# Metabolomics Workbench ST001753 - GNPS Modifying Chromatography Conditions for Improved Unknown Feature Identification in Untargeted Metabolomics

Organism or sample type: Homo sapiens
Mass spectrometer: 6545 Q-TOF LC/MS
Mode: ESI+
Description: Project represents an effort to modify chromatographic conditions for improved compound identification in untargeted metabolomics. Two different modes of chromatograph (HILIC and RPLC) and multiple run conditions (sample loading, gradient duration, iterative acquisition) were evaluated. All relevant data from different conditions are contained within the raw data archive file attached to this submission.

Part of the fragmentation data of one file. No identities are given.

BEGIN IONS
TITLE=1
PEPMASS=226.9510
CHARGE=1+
209.1549 2
197.0277 9
167.0190 8
153.0780 5
137.0056 10
100.9345 3
97.0995 6
90.9764 100
85.0658 10
81.0689 5
END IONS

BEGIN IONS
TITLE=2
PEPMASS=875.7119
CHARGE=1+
875.7086 100
808.5809 1
807.5534 1
671.8456 1
311.2564 1
212.1396 1
135.1158 1
47.0683 2
46.0653 23
END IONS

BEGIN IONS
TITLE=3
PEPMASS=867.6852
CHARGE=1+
867.6854 100
771.8374 1
595.8373 1
447.9044 1
444.8715 1
430.9172 1
339.2836 1
226.9518 1
219.2111 3
END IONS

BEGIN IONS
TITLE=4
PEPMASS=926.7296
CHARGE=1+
926.7285 100
654.8725 1
653.5206 1
643.5201 1
643.4694 1
226.9502 1
58.0720 1
47.0703 4
46.0657 32
END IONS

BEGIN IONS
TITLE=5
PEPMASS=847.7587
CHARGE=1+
847.7563 100
830.7319 17
812.7169 3
604.5355 3
603.5305 6
602.5204 69
601.5194 20
577.5058 7
576.5051 46
575.5019 25
574.4876 37
573.4858 18
551.4901 4
550.4893 92
549.4850 61
548.4736 76
547.4710 35
339.2863 2
264.2376 5
263.2350 5
95.0841 2
57.0704 3
END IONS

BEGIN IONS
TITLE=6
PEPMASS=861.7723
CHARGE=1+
861.7720 100
856.1880 1
843.8245 5
829.7823 1
829.7063 1
794.0357 2
792.5348 3
657.7299 3
602.5336 4
565.4173 2
550.4551 2
549.4677 5
549.3759 4
547.4719 4
520.8188 4
451.1277 3
443.2903 7
265.2624 1
226.9456 5
119.9527 1
104.0677 3
46.0638 1
END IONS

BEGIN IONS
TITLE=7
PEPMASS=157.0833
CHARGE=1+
157.0808 100
96.9388 88
94.9423 10
92.9641 27
83.9277 49
80.9642 79
58.0674 78
56.9651 17
56.9424 14
52.9466 24
51.9382 10
42.0329 48
END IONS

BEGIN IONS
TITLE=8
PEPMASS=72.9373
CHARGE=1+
72.9366 64
55.9344 100
45.0322 14
44.9984 6
43.0184 40
42.0326 2
41.0378 3
END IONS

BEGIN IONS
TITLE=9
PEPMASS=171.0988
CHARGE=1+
142.8944 62
97.9343 94
96.9381 100
94.9668 75
93.9658 68
86.1163 5
86.0931 81
66.9507 16
53.9473 69
END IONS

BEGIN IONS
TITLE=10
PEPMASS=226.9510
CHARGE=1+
167.0134 8
166.9618 8
166.1226 2
151.0016 10
90.9763 100
73.0373 4
67.9344 3
55.0579 3
41.0379 18
END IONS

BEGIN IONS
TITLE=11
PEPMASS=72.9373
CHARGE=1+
72.9376 100
57.0561 21
55.9346 70
45.0640 2
45.0340 71
44.9982 28
44.0491 37
43.0426 13
43.0176 27
42.0337 13
END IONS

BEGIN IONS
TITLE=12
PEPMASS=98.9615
80.9725 100
70.9417 7
END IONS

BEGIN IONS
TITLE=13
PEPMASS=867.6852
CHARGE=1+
867.6827 100
736.4833 1
707.7976 1
391.8780 1
40.0174 1
END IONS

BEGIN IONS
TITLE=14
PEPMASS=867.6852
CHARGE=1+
867.6816 100
821.8688 1
703.3292 1
599.4984 1
326.9486 1
END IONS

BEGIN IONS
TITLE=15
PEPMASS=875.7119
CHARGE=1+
875.7078 100
808.5798 1
807.5649 1
620.4586 1
326.2127 1
47.0684 4
46.0653 38
END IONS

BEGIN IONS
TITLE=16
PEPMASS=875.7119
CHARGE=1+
875.7072 100
661.9332 1
573.4783 1
551.4944 2
209.1153 1
46.0655 40
END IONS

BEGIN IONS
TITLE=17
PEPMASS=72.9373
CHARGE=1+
72.9370 100
58.0409 13
57.0566 4
55.9858 2
55.9650 1
55.9351 53
45.1500 2
45.0337 40
44.0495 24
42.0340 22
41.0381 22
END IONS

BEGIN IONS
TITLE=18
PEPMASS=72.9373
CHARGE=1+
72.9375 78
56.3063 3
55.9339 55
53.0386 13
46.0645 13
45.3374 8
45.0337 100
44.4334 3
44.0497 83
43.0173 8
42.0340 13
41.0390 38
END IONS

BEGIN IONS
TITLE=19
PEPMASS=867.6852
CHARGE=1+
867.6826 100
808.6060 1
645.6859 1
611.4613 1
608.5668 3
600.0385 1
580.8017 1
569.3724 1
437.1941 1
404.9115 2
323.8956 1
319.2169 2
226.9492 3
END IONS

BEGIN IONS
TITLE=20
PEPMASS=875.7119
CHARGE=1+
875.7076 100
808.5826 1
808.0092 1
642.2504 1
619.4781 2
604.4606 1
545.4568 1
450.9005 1
442.8653 1
428.3597 1
353.2387 1
226.9498 1
161.1306 1
91.0545 1
46.0656 20
END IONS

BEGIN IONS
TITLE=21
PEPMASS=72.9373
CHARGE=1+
72.9369 100
55.9342 55
45.0334 76
44.0497 96
43.0543 22
41.0384 40
END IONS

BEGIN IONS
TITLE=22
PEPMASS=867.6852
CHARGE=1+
867.6826 100
849.8769 1
823.5235 3
814.1589 2
811.5084 2
809.3702 1
603.5380 1
600.5081 2
595.8393 2
552.5065 1
458.8655 1
364.1075 1
184.0697 1
END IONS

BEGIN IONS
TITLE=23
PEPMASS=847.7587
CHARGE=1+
847.7564 100
780.5423 30
602.5216 25
578.5157 14
576.5054 41
575.4976 36
574.4910 95
573.4885 60
552.5045 21
551.5047 9
550.4857 65
549.4871 39
548.4725 24
547.4884 14
524.4805 18
264.2403 11
262.2217 9
238.2228 10
236.2060 9
186.2198 10
112.1182 8
109.1000 10
END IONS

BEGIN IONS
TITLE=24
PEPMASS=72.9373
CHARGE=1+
72.9383 79
55.9349 100
45.0339 67
44.0505 11
43.0185 3
42.0331 4
41.0391 37
END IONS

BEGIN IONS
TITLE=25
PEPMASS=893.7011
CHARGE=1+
893.7001 100
861.4266 1
859.8755 1
760.4844 1
757.0592 1
650.5244 1
607.5471 1
592.5411 1
539.3747 1
362.9269 2
325.2636 1
226.9500 1
219.0979 1
202.0937 1
197.0822 4
83.0862 2
74.0648 1
END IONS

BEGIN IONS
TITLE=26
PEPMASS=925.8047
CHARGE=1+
925.7941 16
47.0689 10
46.0653 100
END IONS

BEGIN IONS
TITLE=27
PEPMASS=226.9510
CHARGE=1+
197.0286 11
167.0171 12
166.9637 3
139.0357 2
109.0975 2
90.9766 100
73.0409 8
62.9815 7
END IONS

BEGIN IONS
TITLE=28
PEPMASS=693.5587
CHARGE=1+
693.5573 100
369.3462 1
325.2126 12
177.1598 1
175.1465 1
END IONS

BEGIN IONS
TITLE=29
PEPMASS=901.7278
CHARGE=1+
901.7234 100
47.0693 1
46.0655 12
END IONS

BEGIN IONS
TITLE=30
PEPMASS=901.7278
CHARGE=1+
901.7249 100
645.4796 1
46.0655 11
END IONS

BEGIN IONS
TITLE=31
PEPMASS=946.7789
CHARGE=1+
946.7856 100
930.7650 6
929.7578 13
879.7272 11
878.7266 51
649.5086 14
647.4999 18
626.5304 5
625.5115 5
602.5167 18
601.5180 87
339.2800 7
311.2338 8
293.2260 5
265.2520 4
245.2282 5
243.1722 4
135.1150 5
121.1009 7
83.0864 5
71.0863 4
45.0348 4
END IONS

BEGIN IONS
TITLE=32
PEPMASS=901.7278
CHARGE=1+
901.7259 68
47.0686 6
46.0654 100
END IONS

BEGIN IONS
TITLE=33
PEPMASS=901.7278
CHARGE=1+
901.7242 61
47.0687 4
46.0654 100
END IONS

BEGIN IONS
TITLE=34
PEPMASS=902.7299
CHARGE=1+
902.7283 100
47.0690 7
46.0656 83
END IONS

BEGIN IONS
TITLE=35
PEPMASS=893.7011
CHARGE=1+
893.6972 100
637.4860 1
636.9517 1
628.8530 1
622.8258 1
594.5500 1
578.8141 1
556.8550 1
418.8734 1
208.9071 1
END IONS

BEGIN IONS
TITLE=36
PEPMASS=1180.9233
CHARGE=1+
1180.9207 65
1010.7661 3
753.5610 13
753.5012 3
753.4283 2
752.5574 100
612.5322 5
611.5358 12
570.3927 7
502.2902 3
484.2733 6
392.2913 14
361.2731 30
269.2257 3
165.0911 10
159.1148 3
81.0712 3
69.0679 4
69.0319 3
67.0551 6
44.0503 11
END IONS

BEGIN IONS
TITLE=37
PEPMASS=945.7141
945.7255 3
878.7294 20
877.7241 100
647.4918 2
625.5119 9
601.5216 5
203.1781 3
100.1126 3
90.0904 7
89.1155 2
72.0808 3
END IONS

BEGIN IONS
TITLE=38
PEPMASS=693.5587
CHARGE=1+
693.5547 100
597.2659 2
557.7975 1
421.8189 1
369.3500 1
326.2194 4
325.2121 6
298.9758 1
217.0480 1
88.1085 3
END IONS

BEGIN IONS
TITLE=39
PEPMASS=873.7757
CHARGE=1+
873.7723 89
857.7485 5
856.7454 34
838.7337 2
602.5211 3
601.5106 6
600.5052 62
599.5020 25
578.5207 4
577.5104 7
576.5054 100
575.5024 49
574.4890 5
573.4850 2
313.2725 2
264.2389 3
263.2355 5
261.2198 3
245.2249 2
81.0696 2
END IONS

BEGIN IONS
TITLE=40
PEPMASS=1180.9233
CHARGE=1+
1180.9237 86
802.6417 4
753.5623 20
753.4402 3
752.5593 100
611.5345 16
597.9590 3
570.3920 4
484.2782 4
466.3246 7
393.2957 6
392.4146 3
392.2852 13
371.1555 5
361.2710 29
312.3312 4
307.2975 6
269.2287 4
249.1442 5
187.1452 6
173.1302 4
143.0806 4
END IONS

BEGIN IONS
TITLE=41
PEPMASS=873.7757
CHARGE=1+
873.7726 91
857.7468 4
856.7446 34
838.7368 2
602.5216 3
601.5116 5
600.5060 64
599.5024 27
578.5193 3
577.5091 9
576.5057 100
575.5029 47
574.4902 9
573.4863 3
313.2732 3
264.2386 3
263.2351 6
262.2224 2
261.2211 3
81.0698 2
END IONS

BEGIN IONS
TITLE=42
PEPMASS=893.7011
893.6993 100
657.1485 1
57.0685 1
END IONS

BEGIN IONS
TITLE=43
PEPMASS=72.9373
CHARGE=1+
72.9366 100
70.3776 1
57.0564 15
55.9597 2
55.9341 23
46.0641 14
45.0326 59
44.0500 38
44.0132 6
43.0179 15
42.0335 17
41.0382 33
END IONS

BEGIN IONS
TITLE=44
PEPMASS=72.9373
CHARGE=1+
72.9371 100
58.7091 4
56.1292 7
56.0502 31
55.9345 27
55.0540 21
46.0639 5
45.0827 3
45.0508 11
45.0341 88
44.0501 43
44.0135 14
43.0178 12
42.0343 4
41.0384 20
END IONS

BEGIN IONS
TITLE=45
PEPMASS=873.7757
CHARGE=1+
873.7717 100
857.7524 4
856.7440 34
838.7319 3
602.5226 7
601.5078 8
600.5049 74
599.5018 32
578.5211 31
577.5153 19
576.5041 76
575.5015 35
574.4891 35
573.4855 15
264.2386 6
263.2344 6
262.2240 7
261.2185 13
243.2078 4
121.1005 3
109.0994 3
81.0685 4
END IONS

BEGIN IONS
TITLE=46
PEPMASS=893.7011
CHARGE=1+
893.6981 100
643.7932 1
261.2160 1
END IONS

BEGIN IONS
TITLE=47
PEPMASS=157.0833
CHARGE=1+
96.9365 100
94.9434 68
83.9297 34
67.9344 25
58.9414 15
55.0176 20
52.9473 8
END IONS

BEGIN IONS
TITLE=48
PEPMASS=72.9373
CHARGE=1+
72.9372 100
55.9338 48
55.0532 3
45.0342 47
44.0495 27
43.0181 33
41.2498 5
41.0377 11
END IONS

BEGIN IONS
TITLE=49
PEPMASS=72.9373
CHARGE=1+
72.9367 100
55.9347 25
53.0665 2
53.0395 20
45.0338 33
44.0497 30
43.0173 15
42.0335 17
41.0488 1
41.0376 7
END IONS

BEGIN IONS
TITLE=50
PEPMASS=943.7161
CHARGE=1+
943.7147 100
918.0412 1
889.1582 1
875.6083 2
849.5223 1
786.3333 1
785.6272 1
699.3859 1
660.7593 2
649.4983 2
645.5708 3
644.5771 2
602.5080 1
552.5046 1
436.2453 3
416.0954 1
401.2125 1
285.0451 1
226.9504 2
132.9627 1
101.1161 2
100.1104 1
END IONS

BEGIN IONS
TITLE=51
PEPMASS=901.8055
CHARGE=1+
901.8016 13
621.4659 3
74.0956 2
47.0689 5
46.0654 100
END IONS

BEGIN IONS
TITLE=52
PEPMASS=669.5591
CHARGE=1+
669.5573 100
533.1698 1
465.2105 1
398.8951 2
369.3512 1
303.2321 1
302.2162 1
301.2114 15
163.1481 1
135.1142 1
46.0656 1
END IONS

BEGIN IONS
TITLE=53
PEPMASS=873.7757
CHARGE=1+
873.7728 100
856.7443 25
602.5150 4
601.5080 6
600.5060 50
599.5001 22
579.5218 8
578.5216 57
577.5186 28
576.5077 28
575.5002 14
574.4905 38
573.4866 21
313.2735 3
264.2394 3
262.2226 12
261.2206 24
244.2103 3
243.2091 9
174.1367 3
163.1486 7
135.1150 4
END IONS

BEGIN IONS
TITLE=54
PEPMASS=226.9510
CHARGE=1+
167.0171 7
137.0055 14
129.0701 4
96.0418 16
91.0930 5
90.9759 100
69.0712 8
END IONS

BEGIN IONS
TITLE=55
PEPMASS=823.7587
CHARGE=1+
823.7552 42
579.5238 6
578.5195 67
577.5154 25
552.5054 14
551.4959 12
550.4893 100
549.4871 45
525.4766 8
524.4744 75
523.4702 45
265.2522 3
95.0838 3
57.0700 2
END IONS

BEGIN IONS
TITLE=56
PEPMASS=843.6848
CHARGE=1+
843.6814 100
825.7349 1
795.5432 1
621.7393 1
509.4575 1
257.1815 2
104.1034 1
89.0603 2
60.0548 2
END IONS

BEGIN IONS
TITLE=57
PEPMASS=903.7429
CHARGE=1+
903.7397 100
835.5978 1
730.5625 1
725.6496 1
623.4968 1
617.6030 1
601.5215 1
583.8667 1
492.9709 1
424.8913 1
226.9499 2
100.1121 23
72.0874 1
46.0644 1
END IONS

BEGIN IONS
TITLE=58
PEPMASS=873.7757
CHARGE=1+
873.7700 100
857.7473 9
856.7422 29
602.5181 6
601.5155 6
600.5062 58
599.5031 21
579.5229 8
578.5215 77
577.5185 43
576.5063 32
575.5009 25
574.4901 44
573.4893 15
340.2903 7
313.2741 15
261.2200 22
244.2099 6
243.2079 7
233.2230 7
164.1475 8
95.0837 8
END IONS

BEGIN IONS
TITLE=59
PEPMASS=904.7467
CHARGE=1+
904.7435 100
100.1117 37
END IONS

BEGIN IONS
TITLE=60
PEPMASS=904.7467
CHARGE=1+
904.7432 100
622.4883 1
549.4825 1
100.1123 25
END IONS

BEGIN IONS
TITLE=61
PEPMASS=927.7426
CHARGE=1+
927.7397 100
601.5141 1
109.1021 1
91.0545 1
46.0656 28
END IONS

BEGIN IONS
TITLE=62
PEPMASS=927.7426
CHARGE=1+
927.7401 100
47.0680 1
46.0653 42
END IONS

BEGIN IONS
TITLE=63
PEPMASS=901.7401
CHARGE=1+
884.7717 27
834.5884 4
833.5938 6
730.4858 9
645.4695 5
604.5290 37
604.4522 5
603.5221 53
602.5130 26
601.5101 26
600.5021 10
599.9586 5
599.4866 8
461.3534 7
430.9029 6
266.2572 6
263.2342 9
226.9438 6
210.1173 4
81.0713 12
60.0555 5
46.0652 100
END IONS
